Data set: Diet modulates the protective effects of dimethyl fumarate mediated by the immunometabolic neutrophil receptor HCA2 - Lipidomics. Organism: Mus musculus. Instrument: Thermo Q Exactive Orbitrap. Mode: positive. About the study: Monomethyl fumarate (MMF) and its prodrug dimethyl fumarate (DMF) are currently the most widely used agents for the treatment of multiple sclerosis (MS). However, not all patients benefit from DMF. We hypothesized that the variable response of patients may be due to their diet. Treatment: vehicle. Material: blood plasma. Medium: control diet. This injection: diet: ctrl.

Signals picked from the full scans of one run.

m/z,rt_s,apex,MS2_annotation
369.3513,1292,1.6e9,C27H45+
1963.7868,1292,1.7e8,
1017.9362,1292,1.1e8,
1368.2377,1292,3.2e7,
718.6490,1292,3.1e7,
1298.1796,1292,3.1e7,C90H153O4+
649.5919,1292,2.0e7,
671.5729,1294,2.0e8,
1341.2166,1294,1.1e8,
1320.1564,1294,8.2e7,
693.6368,1294,5.5e7,
944.8634,1294,2.8e7,TG 57:3; C60H110O6 [M+NH4]+
1968.7362,1294,2.3e7,
892.8323,1294,1.8e7,TG 53:1; C56H106O6 [M+NH4]+
1989.7967,1294,1.1e7,
1329.2187,1297,1.5e8,
888.8378,1297,3.2e7,C57H110NO5+
918.8481,1297,3.2e7,TG 55:2; C58H108O6 [M+NH4]+
697.5888,1297,2.4e7,
1977.8016,1297,1.5e7,
856.8113,1297,1.1e7,
383.3667,1300,7.9e7,C28H47+
680.6337,1300,7.5e7,
862.8223,1300,4.5e7,C55H108NO5+
1303.2054,1300,4.3e7,
685.5891,1300,2.7e7,
565.5552,1300,2.4e7,
1334.1731,1300,2.4e7,
589.5552,1300,2.3e7,C39H73O3+
914.8537,1300,2.1e7,
867.7782,1300,1.5e7,C55H104NaO5+
1355.2340,1300,1.4e7,
970.8797,1300,1.2e7,TG 59:4; C62H112O6 [M+NH4]+
906.8490,1303,1.0e8,TG 54:1; C57H108O6 [M+NH4]+
932.8643,1303,1.0e8,TG 56:2; C59H110O6 [M+NH4]+
958.8798,1303,8.2e7,TG 58:3; C61H112O6 [M+NH4]+
1344.2357,1303,5.0e7,
880.8337,1303,3.1e7,
1357.2467,1303,2.1e7,
911.8042,1303,1.4e7,
937.8193,1303,1.4e7,
963.8352,1303,1.1e7,
397.3826,1305,4.3e7,
984.8955,1305,2.7e7,TG 60:4; C63H114O6 [M+NH4]+
695.6529,1305,2.3e7,
700.6081,1305,1.2e7,
858.8271,1308,2.3e7,
946.8794,1308,2.0e7,
920.8634,1308,1.9e7,TG 55:1; C58H110O6 [M+NH4]+
1326.2784,1311,6.6e8,
1319.2362,1311,5.6e8,
675.6773,1311,1.5e8,
1976.8844,1311,1.1e8,
1969.8324,1311,6.6e7,
1332.2362,1311,6.3e7,
1325.2717,1311,4.5e7,
1026.9952,1311,4.1e7,
1309.2486,1311,3.0e7,
1981.8250,1311,2.7e7,
1302.2083,1311,2.6e7,
832.8112,1311,1.7e7,
591.5706,1311,1.6e7,
1974.7805,1311,1.5e7,
972.8950,1311,1.5e7,
1973.8482,1311,1.2e7,
369.3512,1314,8.1e8,C27H45+
668.6338,1314,2.7e8,
1019.9517,1314,7.3e7,
1950.8734,1314,5.9e7,
1324.1892,1314,5.0e7,
673.5892,1314,4.7e7,
916.8686,1314,2.9e7,
864.8371,1314,1.6e7,
1293.2207,1317,3.2e8,
1300.2628,1317,1.6e8,
1267.2050,1317,1.3e8,
1917.8028,1317,7.3e7,
1943.8176,1317,6.3e7,
642.6180,1317,3.8e7,
1298.1746,1317,3.8e7,
890.8533,1317,3.5e7,
1276.1932,1317,2.4e7,
593.5863,1317,1.8e7,
1306.2213,1317,1.7e7,
1948.7645,1317,1.6e7,
1955.8101,1317,1.5e7,
617.5862,1317,1.3e7,
1891.7871,1319,3.9e7,
1307.2324,1319,3.6e7,
960.8952,1319,3.1e7,TG 58:2; C61H114O6 [M+NH4]+
986.9108,1319,3.1e7,
934.8794,1319,2.7e7,
1272.1594,1319,2.6e7,
1250.1776,1319,2.3e7,
1922.7507,1319,2.2e7,
383.3666,1319,2.0e7,C28H47+
1334.2494,1319,1.9e7,
1896.7394,1319,1.7e7,
908.8645,1319,1.4e7,TG 54:0; C57H110O6 [M+NH4]+
1281.2202,1322,1.8e7,
860.8440,1325,1.4e7,
619.6031,1328,1.8e7,
892.8709,1331,1.9e7,
918.8865,1331,1.7e7,
897.8261,1331,1.4e7,
944.9018,1331,1.1e7,
923.8421,1331,1.1e7,
962.9128,1334,1.3e7,
988.9281,1336,1.2e7,TG 60:2; C63H118O6 [M+NH4]+
1323.2698,1339,2.4e7,
1328.2240,1339,2.2e7,
